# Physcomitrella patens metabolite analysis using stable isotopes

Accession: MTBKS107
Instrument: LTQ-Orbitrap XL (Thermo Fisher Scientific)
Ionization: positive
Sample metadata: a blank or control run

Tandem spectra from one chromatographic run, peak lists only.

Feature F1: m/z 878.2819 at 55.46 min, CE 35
[
355.1198 → 999
814.4874 → 460
281.1708 → 406
444.9850 → 305
815.4236 → 256
429.1055 → 254
341.1431 → 251
371.0326 → 242
502.8457 → 222
267.1183 → 199
356.1819 → 183
576.6533 → 139
324.9893 → 106
297.1076 → 95
503.7520 → 94
251.0910 → 69
860.4232 → 62
342.2140 → 61
519.1178 → 58
372.0226 → 58
388.7218 → 51
446.0638 → 49
252.1005 → 39
683.3481 → 38
797.2528 → 38
326.2037 → 37
647.2960 → 37
265.0932 → 36
632.3607 → 34
779.2889 → 30
835.4451 → 30
611.6177 → 30
248.9625 → 29
798.0581 → 29
664.8610 → 28
285.0613 → 27
]

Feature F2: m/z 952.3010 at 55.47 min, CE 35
[
428.9791 → 999
355.1702 → 488
341.0984 → 308
445.0074 → 295
888.4491 → 285
325.0841 → 246
371.0832 → 213
281.1079 → 132
934.7833 → 92
851.5550 → 78
893.7682 → 77
267.1655 → 71
502.9362 → 61
663.3065 → 45
724.3498 → 43
669.9082 → 41
621.4841 → 41
461.3765 → 40
297.1066 → 39
933.5396 → 39
518.0176 → 36
549.4673 → 35
386.2698 → 34
645.3316 → 34
866.7900 → 33
821.7895 → 33
727.2233 → 32
852.4692 → 29
716.7602 → 28
906.4456 → 27
566.7366 → 26
376.1269 → 26
717.4768 → 26
649.9078 → 25
870.3693 → 25
806.4831 → 25
]

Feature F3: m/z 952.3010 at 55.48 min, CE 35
[
428.9780 → 999
355.1885 → 542
341.0676 → 333
444.9860 → 248
888.3212 → 236
430.1104 → 209
889.4255 → 198
370.9872 → 157
502.7446 → 140
281.0260 → 139
356.2569 → 111
518.9074 → 106
325.1509 → 100
296.8920 → 94
267.1256 → 64
852.9576 → 63
342.2561 → 61
906.7793 → 52
446.2100 → 49
650.5390 → 40
813.2985 → 39
641.2621 → 36
907.8093 → 35
282.0408 → 32
753.6101 → 31
737.5090 → 31
681.4290 → 29
629.3172 → 27
372.1064 → 25
935.4284 → 23
595.5775 → 23
537.4817 → 22
875.9379 → 22
592.9908 → 20
860.7148 → 20
]

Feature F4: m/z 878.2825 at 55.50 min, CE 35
[
355.0536 → 999
444.9965 → 356
814.5665 → 336
281.1166 → 332
429.0387 → 308
371.0664 → 265
502.8622 → 219
341.0963 → 196
267.1272 → 181
356.1464 → 143
325.0651 → 117
576.6562 → 107
813.3130 → 101
815.4659 → 100
831.2032 → 68
282.2338 → 62
326.0228 → 60
297.1182 → 51
430.0740 → 51
518.8932 → 49
265.1177 → 48
813.9634 → 43
609.3610 → 42
797.8692 → 41
777.0845 → 38
504.0327 → 35
446.1014 → 35
342.1432 → 34
251.0402 → 33
858.3421 → 32
268.1151 → 28
603.8380 → 26
816.3744 → 25
344.7321 → 24
249.1147 → 24
833.1741 → 23
]

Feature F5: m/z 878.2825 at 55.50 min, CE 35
[
355.0564 → 999
281.1366 → 421
814.8475 → 327
444.9762 → 275
428.9589 → 245
502.8334 → 233
370.9018 → 193
356.1947 → 188
815.8022 → 181
267.0384 → 179
341.1705 → 174
576.6611 → 164
814.0692 → 138
446.0455 → 81
341.9533 → 79
298.6841 → 79
282.2850 → 61
429.9280 → 61
541.5663 → 57
251.0519 → 56
503.9530 → 55
248.9850 → 42
268.1311 → 39
325.1683 → 38
577.7691 → 35
252.1519 → 35
860.5951 → 34
859.7816 → 33
372.1570 → 33
592.7603 → 32
833.2870 → 31
519.0172 → 31
678.3202 → 31
799.2535 → 28
751.4007 → 28
285.9616 → 27
]

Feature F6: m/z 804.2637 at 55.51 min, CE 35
[
281.0617 → 999
503.0756 → 732
428.9984 → 619
740.4798 → 527
370.9617 → 482
355.1269 → 403
444.9545 → 338
341.0394 → 306
518.9034 → 234
785.5488 → 131
296.9062 → 129
267.1078 → 114
325.1695 → 90
265.1507 → 76
248.9684 → 72
501.7859 → 69
251.0464 → 60
428.2648 → 50
745.2986 → 42
282.7132 → 39
551.3062 → 39
722.0776 → 39
746.9109 → 39
730.4418 → 32
285.1474 → 31
400.4234 → 28
741.3024 → 27
502.4736 → 25
773.0229 → 25
321.2078 → 25
415.2229 → 25
788.3735 → 25
671.5156 → 24
758.4987 → 23
786.6400 → 23
361.4042 → 22
]

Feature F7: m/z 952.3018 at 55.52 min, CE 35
[
429.0684 → 999
355.1340 → 433
341.0642 → 418
370.8772 → 318
444.9443 → 310
325.0251 → 250
281.0791 → 184
502.8955 → 139
887.9473 → 129
888.8300 → 105
759.1467 → 80
267.0458 → 77
891.5601 → 66
856.3654 → 64
518.6234 → 60
933.8380 → 59
666.0960 → 49
413.3133 → 46
358.8032 → 46
828.3519 → 38
922.0590 → 37
893.8682 → 33
415.3911 → 33
327.0425 → 33
814.4623 → 32
650.7176 → 32
865.2740 → 31
622.9843 → 30
804.8303 → 30
808.3615 → 30
653.5944 → 30
915.8113 → 27
848.0931 → 27
472.3611 → 26
871.7090 → 24
560.5239 → 24
]

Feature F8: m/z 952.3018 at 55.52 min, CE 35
[
428.9453 → 999
355.0791 → 479
341.0114 → 376
444.7773 → 284
325.1110 → 193
371.0627 → 179
888.7901 → 170
429.9742 → 170
356.0902 → 147
502.9274 → 147
887.9924 → 125
445.7231 → 116
889.6921 → 90
666.2454 → 77
871.1491 → 76
281.0572 → 73
519.0608 → 66
326.3177 → 60
659.2662 → 56
342.2043 → 54
934.4143 → 50
764.7167 → 43
267.0050 → 40
853.3340 → 39
503.8392 → 36
675.5002 → 35
721.7382 → 33
895.9780 → 33
358.8207 → 30
372.8460 → 29
813.2638 → 29
297.0810 → 28
282.2534 → 28
418.7708 → 28
651.4574 → 27
849.2419 → 26
]

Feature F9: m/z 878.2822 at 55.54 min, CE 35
[
355.0992 → 999
281.1718 → 400
813.9970 → 278
444.8940 → 272
429.1055 → 247
371.0789 → 235
814.7697 → 217
267.0495 → 205
502.9270 → 195
341.0821 → 187
356.1084 → 167
576.7091 → 107
815.6139 → 89
325.1384 → 78
518.9207 → 77
296.9898 → 72
282.1029 → 57
372.1602 → 51
831.8940 → 50
858.4202 → 46
860.7576 → 43
446.0165 → 40
859.7654 → 40
250.9802 → 38
577.7456 → 38
430.0349 → 37
704.0569 → 35
592.4970 → 34
812.9576 → 34
503.7481 → 34
797.4871 → 32
830.9072 → 30
284.8289 → 30
414.8440 → 26
721.0872 → 26
719.7225 → 24
]

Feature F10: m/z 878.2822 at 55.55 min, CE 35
[
355.0658 → 999
281.1620 → 460
814.6135 → 441
370.9896 → 290
428.8926 → 269
813.8780 → 231
341.1339 → 227
444.8692 → 206
503.0143 → 203
356.2451 → 136
815.4211 → 118
797.4265 → 97
576.6199 → 96
430.0596 → 93
833.2180 → 89
446.0616 → 83
251.0406 → 80
325.0549 → 77
372.0498 → 72
266.8391 → 72
503.9597 → 69
519.0260 → 56
519.7650 → 55
862.2007 → 42
818.7551 → 39
265.1115 → 34
297.1278 → 33
489.3457 → 32
268.0412 → 31
717.2172 → 31
769.5156 → 28
282.0945 → 28
761.5143 → 28
358.8234 → 27
740.6295 → 26
779.4516 → 26
]

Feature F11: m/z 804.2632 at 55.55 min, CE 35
[
281.0760 → 999
429.0908 → 774
370.9766 → 701
503.0466 → 609
740.2367 → 405
445.0854 → 337
355.0432 → 328
267.0884 → 262
341.0691 → 209
740.8826 → 189
502.3605 → 148
296.9703 → 142
518.9781 → 125
264.9862 → 91
722.5746 → 88
251.0932 → 80
685.4573 → 70
325.0922 → 68
444.4126 → 63
249.0189 → 62
767.3407 → 56
786.6660 → 56
745.7886 → 52
487.4244 → 46
785.8693 → 45
587.4736 → 44
284.9868 → 43
492.4310 → 40
321.9177 → 38
723.4562 → 37
364.3152 → 36
514.4103 → 33
472.0518 → 33
661.7220 → 32
783.6857 → 31
518.1998 → 30
]

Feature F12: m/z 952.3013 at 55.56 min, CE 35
[
429.0308 → 999
355.2035 → 461
341.1416 → 452
370.9962 → 317
445.0001 → 296
325.2201 → 281
281.2206 → 280
888.0775 → 194
502.9891 → 151
518.7820 → 116
870.3149 → 57
327.1371 → 52
538.9916 → 51
321.1771 → 48
916.1429 → 48
267.1917 → 47
920.3041 → 46
695.1484 → 44
333.2227 → 44
417.8973 → 40
888.7808 → 37
650.4064 → 33
487.3284 → 33
625.9644 → 33
867.2772 → 33
673.1903 → 32
335.3981 → 32
593.0910 → 31
643.3240 → 31
615.3060 → 31
323.0073 → 31
605.2879 → 29
603.1481 → 29
669.2281 → 29
573.4502 → 25
842.3027 → 25
]

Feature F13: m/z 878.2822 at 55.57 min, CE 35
[
355.0611 → 999
356.1439 → 557
816.7330 → 470
281.0977 → 469
815.1757 → 378
357.0962 → 283
430.0568 → 276
815.9337 → 273
341.1999 → 260
445.0159 → 249
798.2963 → 229
428.9990 → 215
267.1373 → 183
282.1756 → 172
503.8605 → 166
371.3128 → 155
447.0332 → 132
370.6551 → 128
431.0657 → 109
372.2888 → 104
577.8584 → 103
325.1196 → 96
502.8055 → 95
445.8486 → 86
373.2512 → 84
834.1006 → 79
342.0765 → 78
296.9137 → 76
343.1809 → 74
285.2519 → 73
268.1366 → 69
594.3826 → 65
518.8901 → 61
800.0107 → 60
722.7328 → 59
251.9917 → 57
]

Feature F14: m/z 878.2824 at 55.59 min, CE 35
[
355.0624 → 999
281.0705 → 359
370.9779 → 338
444.9183 → 286
502.8367 → 238
429.0192 → 220
266.9964 → 183
814.1837 → 182
814.8276 → 176
341.0483 → 165
356.0677 → 136
815.7017 → 104
325.0985 → 93
518.7101 → 79
576.7026 → 75
430.0078 → 71
813.2089 → 64
859.3111 → 59
282.1180 → 56
445.8567 → 55
796.8758 → 53
372.0598 → 50
832.6625 → 42
415.0458 → 42
831.0561 → 36
251.0194 → 35
860.4009 → 33
298.3347 → 32
296.9333 → 29
795.5383 → 29
284.8089 → 29
861.1738 → 27
503.8494 → 27
843.2524 → 26
818.5722 → 26
327.1573 → 26
]

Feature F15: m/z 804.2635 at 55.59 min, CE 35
[
281.1416 → 999
502.8484 → 804
371.0056 → 607
429.0439 → 526
740.7873 → 373
445.0021 → 363
355.2007 → 349
341.1553 → 264
740.1413 → 192
267.1590 → 169
518.7583 → 166
297.2075 → 140
325.1676 → 102
251.0589 → 97
298.7151 → 85
265.1284 → 69
249.0717 → 68
358.0653 → 58
786.2408 → 58
785.2823 → 46
757.3859 → 46
592.8908 → 44
415.1895 → 43
388.9159 → 41
561.3243 → 41
787.9077 → 40
320.3174 → 38
436.3749 → 37
578.3731 → 35
772.6496 → 34
743.4009 → 32
358.8725 → 30
498.5533 → 29
381.4496 → 26
627.2191 → 25
495.7178 → 24
]

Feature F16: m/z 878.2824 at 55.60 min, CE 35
[
355.1065 → 999
814.3717 → 338
281.0839 → 312
815.3232 → 301
429.0845 → 293
341.1161 → 236
371.0215 → 229
444.9234 → 221
502.9194 → 162
356.0673 → 161
325.2012 → 128
372.0728 → 109
267.1989 → 108
445.9706 → 97
813.5761 → 76
504.1580 → 71
576.7609 → 69
518.8406 → 65
797.4029 → 60
282.3304 → 60
430.1063 → 56
264.9695 → 51
342.0048 → 51
251.0897 → 50
298.2206 → 48
845.3116 → 45
593.6788 → 41
296.9492 → 37
799.8495 → 35
326.1415 → 35
268.0716 → 33
413.1901 → 32
760.7480 → 31
285.0175 → 30
560.3923 → 30
631.7135 → 29
]

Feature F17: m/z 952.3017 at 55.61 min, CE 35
[
429.1481 → 999
341.1204 → 638
355.1458 → 497
371.0145 → 384
888.4532 → 296
444.9615 → 291
267.1156 → 151
325.1536 → 148
519.0579 → 125
502.8143 → 111
281.0689 → 109
887.6473 → 101
358.8635 → 75
744.2193 → 62
933.2817 → 59
678.4945 → 55
679.5549 → 52
907.8217 → 51
870.6912 → 50
934.2780 → 48
370.4055 → 41
608.5111 → 40
668.3628 → 39
832.7772 → 37
732.2352 → 33
795.1946 → 33
872.1522 → 32
463.4029 → 32
901.6371 → 31
895.1581 → 31
297.0679 → 30
663.4247 → 29
496.4417 → 29
906.6116 → 28
577.3540 → 28
889.5252 → 28
]

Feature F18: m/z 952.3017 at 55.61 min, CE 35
[
428.9801 → 999
355.1189 → 414
341.0956 → 341
325.1166 → 252
888.3019 → 199
370.9892 → 194
889.2664 → 179
429.9230 → 139
445.0024 → 134
342.0206 → 102
281.1124 → 98
665.4686 → 74
266.9639 → 72
371.7698 → 63
503.0973 → 58
326.1939 → 57
356.0857 → 48
869.4947 → 45
871.3041 → 44
467.4724 → 40
853.9169 → 40
519.0217 → 39
445.9846 → 39
403.4631 → 35
650.8439 → 35
327.0444 → 32
641.5061 → 32
732.5293 → 32
497.6992 → 31
504.2197 → 30
623.2391 → 29
673.6795 → 29
906.9527 → 29
632.3799 → 27
735.4062 → 27
895.3984 → 27
]

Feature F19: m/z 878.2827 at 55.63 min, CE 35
[
355.0775 → 999
281.1133 → 344
371.0366 → 260
815.4539 → 245
444.8858 → 244
428.9746 → 240
814.4936 → 224
502.8163 → 222
341.0732 → 190
267.1167 → 177
356.0328 → 173
813.8184 → 110
325.0724 → 95
518.7291 → 93
445.9341 → 59
576.3466 → 51
858.7497 → 49
797.5723 → 47
297.2176 → 44
831.7281 → 44
504.1398 → 43
577.3264 → 41
430.1339 → 36
859.7087 → 36
371.9665 → 35
342.1512 → 32
268.1739 → 31
251.0288 → 29
830.9417 → 28
795.3406 → 28
592.6339 → 28
773.4360 → 28
575.5275 → 27
282.1794 → 27
265.0966 → 26
832.3939 → 26
]

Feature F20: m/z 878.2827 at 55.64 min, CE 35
[
355.0106 → 999
281.1661 → 451
814.7106 → 319
444.9326 → 269
815.4959 → 258
429.0550 → 242
371.0018 → 204
356.1554 → 138
267.0156 → 128
325.1383 → 121
502.9008 → 118
341.1125 → 115
372.0992 → 102
518.7181 → 96
813.9300 → 89
249.1581 → 76
296.9944 → 62
861.5416 → 62
282.0891 → 59
533.5178 → 59
503.9775 → 56
326.1424 → 54
860.6425 → 54
445.8881 → 53
430.0984 → 51
797.3126 → 49
342.1648 → 44
268.1610 → 43
761.5378 → 38
609.4412 → 36
779.3652 → 34
833.6362 → 34
415.9640 → 31
576.4396 → 30
250.2841 → 28
661.0556 → 27
]

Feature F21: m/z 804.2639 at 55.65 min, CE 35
[
281.1977 → 999
503.0570 → 688
429.0068 → 500
444.9280 → 410
371.0887 → 363
355.0782 → 297
740.5610 → 293
341.0764 → 209
267.1602 → 166
502.4279 → 136
518.9787 → 134
298.9432 → 90
757.8150 → 79
743.5869 → 78
265.0835 → 77
297.0932 → 76
325.2118 → 74
370.4163 → 72
251.0556 → 70
729.8266 → 63
249.1401 → 61
388.7764 → 57
785.5805 → 47
722.6551 → 43
447.2779 → 36
745.9337 → 35
639.4419 → 35
739.1954 → 32
661.2967 → 32
786.6317 → 31
284.8048 → 31
741.4011 → 31
615.7427 → 30
587.4048 → 29
768.2905 → 28
670.7861 → 28
]

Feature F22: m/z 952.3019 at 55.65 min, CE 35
[
428.9181 → 999
354.9959 → 686
341.1427 → 324
444.8703 → 287
281.1617 → 266
371.0615 → 254
325.1317 → 243
888.0790 → 239
888.8063 → 106
519.0662 → 80
602.5822 → 66
266.9876 → 54
917.3279 → 48
502.8994 → 42
495.1711 → 41
378.3539 → 39
870.2058 → 38
863.6984 → 38
466.5563 → 38
650.8492 → 37
668.3378 → 35
675.6979 → 32
590.9116 → 32
514.7681 → 31
327.3012 → 31
712.6097 → 31
906.1429 → 31
368.9377 → 30
855.2164 → 30
462.2665 → 29
673.2916 → 29
265.0333 → 28
419.2905 → 28
350.0085 → 28
771.2900 → 27
734.0788 → 27
]

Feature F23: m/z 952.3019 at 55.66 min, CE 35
[
428.9814 → 999
355.1480 → 546
341.1562 → 333
888.1152 → 233
325.1218 → 181
430.0213 → 150
371.0412 → 144
889.6320 → 141
281.0136 → 140
871.5236 → 123
444.7510 → 116
518.9689 → 80
356.1875 → 80
888.9673 → 78
342.0132 → 73
535.1912 → 54
650.5278 → 51
576.7305 → 47
502.8653 → 45
835.7369 → 44
282.1047 → 44
267.2424 → 44
934.8546 → 41
925.7552 → 33
890.6962 → 33
821.8519 → 29
735.5175 → 26
536.8250 → 25
511.8911 → 25
387.2723 → 24
907.5246 → 24
872.2679 → 22
671.6106 → 21
445.4448 → 21
]

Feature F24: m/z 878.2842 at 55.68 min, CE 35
[
355.0167 → 999
281.0663 → 398
370.9513 → 324
814.8770 → 315
429.0156 → 278
444.9285 → 266
341.1907 → 240
503.0236 → 167
267.1760 → 152
356.2000 → 116
518.8685 → 103
814.0154 → 101
576.8393 → 76
282.0913 → 70
297.0079 → 62
832.3396 → 61
430.0864 → 58
251.1342 → 56
325.1628 → 55
831.2152 → 54
576.1722 → 47
445.7473 → 44
813.0738 → 44
815.7886 → 39
265.1441 → 37
704.1470 → 37
861.9001 → 36
577.8010 → 35
593.0754 → 35
504.2389 → 33
415.0349 → 32
796.8594 → 31
795.6124 → 31
341.9997 → 30
779.4803 → 29
371.9974 → 28
]

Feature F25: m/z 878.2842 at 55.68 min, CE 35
[
355.1603 → 999
281.2282 → 356
814.9940 → 320
341.1227 → 306
370.8834 → 290
356.1868 → 276
814.2580 → 273
429.1302 → 254
267.1358 → 226
445.0858 → 218
503.0652 → 214
813.5356 → 168
815.7785 → 151
797.4009 → 108
576.6298 → 106
298.8996 → 80
518.9342 → 75
860.5909 → 71
325.1785 → 69
504.0955 → 67
251.0970 → 62
833.4261 → 55
446.0456 → 55
577.4987 → 54
685.4738 → 50
297.1142 → 50
268.1086 → 45
677.3011 → 43
622.3664 → 43
798.5648 → 42
430.1583 → 37
341.9819 → 37
250.2639 → 36
502.4205 → 35
371.9473 → 34
681.3484 → 33
]

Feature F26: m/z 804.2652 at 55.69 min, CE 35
[
281.1524 → 999
502.8502 → 930
428.9818 → 650
371.0822 → 619
445.0092 → 409
740.5970 → 362
355.1710 → 349
341.0434 → 340
739.6302 → 239
518.8314 → 159
267.0164 → 142
297.1906 → 118
249.1638 → 99
415.1727 → 92
785.7189 → 61
788.2570 → 56
657.9113 → 53
701.6130 → 50
325.1796 → 48
757.8740 → 46
576.9541 → 46
687.8607 → 45
251.0976 → 45
298.2307 → 42
745.4759 → 41
743.6505 → 40
631.4737 → 40
761.7775 → 39
781.7762 → 38
284.8644 → 37
265.1254 → 37
767.6136 → 36
456.5439 → 34
643.2947 → 33
290.8985 → 33
408.3981 → 32
]

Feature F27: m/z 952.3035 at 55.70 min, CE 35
[
429.1278 → 999
355.2208 → 536
341.1538 → 480
445.0042 → 344
888.4816 → 297
281.1671 → 241
371.0220 → 171
931.7141 → 103
325.2181 → 88
934.6677 → 77
502.9819 → 70
887.4094 → 69
906.6871 → 67
933.5923 → 66
519.0271 → 59
518.1703 → 58
693.8551 → 58
640.8408 → 58
267.2005 → 53
563.5500 → 47
468.4517 → 47
358.6685 → 46
775.4873 → 46
685.7513 → 44
680.1805 → 42
712.3300 → 38
870.5909 → 35
892.7232 → 34
296.7073 → 32
905.4730 → 31
657.3580 → 30
760.0842 → 29
637.5455 → 29
651.5268 → 27
836.8522 → 27
743.6663 → 27
]

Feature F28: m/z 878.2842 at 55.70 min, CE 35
[
355.0800 → 999
356.1076 → 644
815.1321 → 424
281.1412 → 402
445.0034 → 372
815.9183 → 356
370.9320 → 300
816.7575 → 299
357.2227 → 269
445.9467 → 221
429.0046 → 220
429.9988 → 215
267.0195 → 212
282.2469 → 203
296.9314 → 174
503.8856 → 170
373.0798 → 167
371.9547 → 155
341.1977 → 116
325.0503 → 112
519.7724 → 107
833.3839 → 104
502.8881 → 104
430.9586 → 100
576.9741 → 99
798.7513 → 94
267.9451 → 91
326.2095 → 85
518.9085 → 75
834.3575 → 74
269.0539 → 74
342.1636 → 73
609.5460 → 73
327.1367 → 70
342.9410 → 68
447.1825 → 66
]

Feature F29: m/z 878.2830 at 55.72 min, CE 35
[
355.1202 → 999
281.0794 → 425
444.9116 → 295
370.9819 → 265
502.8188 → 249
814.3307 → 237
429.0272 → 200
341.0720 → 158
267.1104 → 141
815.0579 → 131
356.1146 → 113
815.6888 → 105
813.3665 → 100
576.5024 → 89
325.0751 → 79
518.7610 → 76
282.1946 → 70
297.0169 → 65
503.8884 → 50
265.1782 → 47
372.1491 → 43
831.2210 → 42
250.9860 → 37
326.0403 → 35
860.5754 → 35
795.5635 → 32
342.1445 → 30
859.4351 → 29
430.1882 → 28
284.8995 → 26
792.0344 → 26
777.4041 → 26
796.6226 → 25
439.4017 → 25
832.1566 → 25
327.0620 → 24
]

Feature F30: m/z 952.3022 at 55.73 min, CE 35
[
428.9338 → 999
355.0526 → 494
341.0728 → 256
444.9426 → 197
371.0487 → 193
888.2475 → 175
325.2435 → 125
502.9597 → 103
358.8527 → 86
281.1010 → 83
573.4039 → 74
518.3361 → 71
326.8805 → 60
877.8304 → 53
870.1205 → 43
933.4752 → 40
863.3038 → 40
736.3494 → 38
519.1312 → 37
583.1433 → 33
934.6216 → 31
805.7405 → 30
867.4771 → 29
579.3080 → 28
469.5283 → 28
295.2014 → 27
907.5715 → 27
816.5674 → 27
768.5076 → 26
353.0695 → 26
326.1115 → 24
876.8876 → 24
673.5082 → 23
889.6320 → 23
312.3154 → 21
932.5249 → 21
]
